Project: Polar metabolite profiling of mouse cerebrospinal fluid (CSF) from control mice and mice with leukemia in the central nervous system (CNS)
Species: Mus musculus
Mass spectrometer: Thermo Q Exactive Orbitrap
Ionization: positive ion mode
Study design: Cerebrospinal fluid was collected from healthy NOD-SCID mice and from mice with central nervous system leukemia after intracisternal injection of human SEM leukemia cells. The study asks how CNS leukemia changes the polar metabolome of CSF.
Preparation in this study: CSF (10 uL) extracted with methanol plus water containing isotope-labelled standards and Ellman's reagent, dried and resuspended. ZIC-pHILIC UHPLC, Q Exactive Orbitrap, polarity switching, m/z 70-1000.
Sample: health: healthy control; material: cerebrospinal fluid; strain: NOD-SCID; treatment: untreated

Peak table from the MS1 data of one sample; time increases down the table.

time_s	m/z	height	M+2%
516	86.060	2.3e6	-
516	114.055	2.3e6	-
516	183.076	2.2e6	-
516	103.058	2.2e6	-
516	158.045	2.1e6	-
516	262.128	2.0e6	-
516	334.112	1.9e6	-
516	184.108	1.8e6	-
516	223.092	1.8e6	-
516	207.097	1.8e6	-
516	326.088	1.6e6	-
516	148.097	1.6e6	-
516	276.107	1.5e6	-
516	294.117	1.3e6	-
516	153.066	1.3e6	-
516	285.107	1.2e6	-
516	305.097	1.1e6	-
516	166.097	1.1e6	-
516	364.123	1.1e6	-
516	103.039	1.1e6	-
516	315.080	1.0e6	-
516	239.066	1.0e6	-
516	275.123	9.6e5	-
516	346.123	8.7e5	-
516	297.097	8.6e5	-
516	346.112	8.6e5	-
516	394.133	8.4e5	-
516	170.081	7.9e5	-
516	263.123	7.6e5	-
516	303.049	7.4e5	-
516	166.050	7.3e5	-
516	328.103	7.3e5	-
516	321.128	6.9e5	-
516	286.055	6.6e5	-
516	163.050	6.2e5	-
516	333.092	5.4e5	-
516	226.081	4.9e5	-
516	270.060	4.6e5	-
516	255.061	4.6e5	-
516	166.061	4.5e5	-
516	444.112	4.4e5	-
516	273.071	4.4e5	-
516	160.181	4.1e5	-
516	202.090	4.1e5	-
518	276.071	2.4e6	-
518	244.081	2.1e6	-
518	320.097	2.1e6	-
518	360.092	2.1e6	-
518	218.065	1.8e6	-
518	246.096	1.7e6	-
518	245.076	1.6e6	-
518	363.091	1.6e6	-
518	205.118	1.5e6	-
518	352.123	1.5e6	-
518	150.055	1.3e6	-
518	188.091	1.3e6	-
518	187.107	1.1e6	-
518	188.055	1.1e6	-
518	289.102	1.1e6	-
518	324.091	1.0e6	-
518	258.059	9.9e5	-
518	87.044	9.2e5	-
518	246.060	9.1e5	-
518	227.066	8.8e5	-
518	331.113	8.7e5	-
518	299.086	8.5e5	-
518	335.107	8.4e5	-
518	117.018	8.0e5	-
518	165.066	7.9e5	-
518	241.081	7.6e5	-
518	261.071	7.5e5	-
518	270.108	6.8e5	-
518	343.113	6.5e5	-
518	368.118	6.1e5	-
518	304.065	6.0e5	-
518	347.107	5.7e5	-
518	414.102	5.6e5	-
518	333.128	5.4e5	-
518	307.113	4.5e5	-
518	330.128	4.3e5	-
518	148.087	3.9e5	-
519	392.118	1.7e6	-
519	319.076	1.1e6	-
519	278.124	1.0e6	-
519	185.044	8.3e5	-
519	404.117	7.9e5	-
519	272.087	7.7e5	-
519	204.050	6.9e5	-
519	349.075	6.8e5	-
519	283.091	5.3e5	-
519	121.076	4.0e5	-
521	257.065	2.2e6	-
521	256.081	2.2e6	-
521	407.081	1.5e6	-
521	324.128	1.2e6	-
521	319.112	1.1e6	-
521	220.048	1.0e6	-
521	345.079	1.0e6	-
521	306.081	9.6e5	-
521	288.107	9.0e5	-
521	329.097	7.3e5	-
521	305.086	6.2e5	-
521	361.123	5.7e5	-
521	110.024	5.1e5	-
521	438.123	4.9e5	-
521	514.139	4.8e5	-
521	210.097	4.7e5	-
521	347.074	4.5e5	-
521	203.139	4.4e5	-
521	424.144	4.1e5	-
521	110.060	3.4e5	-
522	304.113	2.3e6	-
522	351.157	2.1e6	-
522	333.080	1.8e6	-
522	288.070	1.7e6	-
522	318.081	1.6e6	-
522	338.107	1.4e6	-
522	380.118	1.2e6	-
522	342.119	1.1e6	-
522	230.027	1.0e6	-
522	175.071	1.0e6	-
522	239.138	9.9e5	-
522	234.076	9.1e5	-
522	374.107	8.8e5	-
522	176.055	8.4e5	-
522	340.123	7.5e5	-
522	287.086	6.8e5	-
522	463.105	6.0e5	-
522	357.080	5.9e5	-
522	177.087	5.7e5	-
522	366.102	5.5e5	-
522	402.102	5.5e5	-
522	420.112	5.1e5	-
522	165.058	5.1e5	-
522	336.128	5.0e5	-
522	361.075	5.0e5	-
522	236.112	4.8e5	-
522	139.039	4.0e5	-
522	432.112	4.0e5	-
524	314.085	1.5e6	-
524	174.039	1.4e6	-
524	326.107	8.1e5	-
524	348.091	7.7e5	-
524	191.074	5.9e5	-
524	292.065	4.7e5	-
524	192.040	4.5e5	-
524	366.139	3.8e5	-
526	136.060	1.1e6	-
526	354.082	8.2e5	-
526	197.044	8.0e5	-
526	129.018	7.1e5	-
526	373.074	6.7e5	-
526	228.086	6.6e5	-
526	244.092	5.6e5	-
526	376.123	5.6e5	-
526	254.086	5.3e5	-
526	389.070	4.5e5	-
526	286.102	4.2e5	-
527	206.066	1.6e6	-
527	352.104	1.6e6	-
527	218.113	1.4e6	-
527	127.086	6.6e5	-
527	276.191	6.0e5	-
527	228.050	5.1e5	-
529	198.097	1.7e6	-
529	503.050	1.1e6	-
529	192.065	9.1e5	-
529	395.046	8.6e5	-
529	352.086	8.1e5	-
529	371.059	7.1e5	-
529	124.073	7.0e5	-
529	303.081	4.9e5	-
529	458.149	4.8e5	-
529	658.065	3.8e5	-
530	157.074	2.4e6	-
530	336.052	2.4e6	-
530	78.067	2.3e6	-
530	227.102	2.2e6	-
530	448.050	2.2e6	-
530	391.052	1.6e6	-
530	349.123	1.6e6	-
530	317.097	1.5e6	-
530	132.088	1.5e6	-
530	342.043	1.4e6	-
530	285.046	1.4e6	-
530	179.040	1.3e6	-
530	707.074	1.3e6	-
530	156.084	1.2e6	-
530	154.050	1.1e6	-
530	348.068	1.1e6	-
530	450.046	1.1e6	-
530	501.155	1.1e6	-
530	133.068	1.0e6	-
530	287.075	9.7e5	-
530	721.053	8.1e5	-
530	389.055	7.7e5	-
530	271.044	7.7e5	-
530	190.034	6.9e5	-
530	283.049	6.2e5	-
530	173.044	6.0e5	-
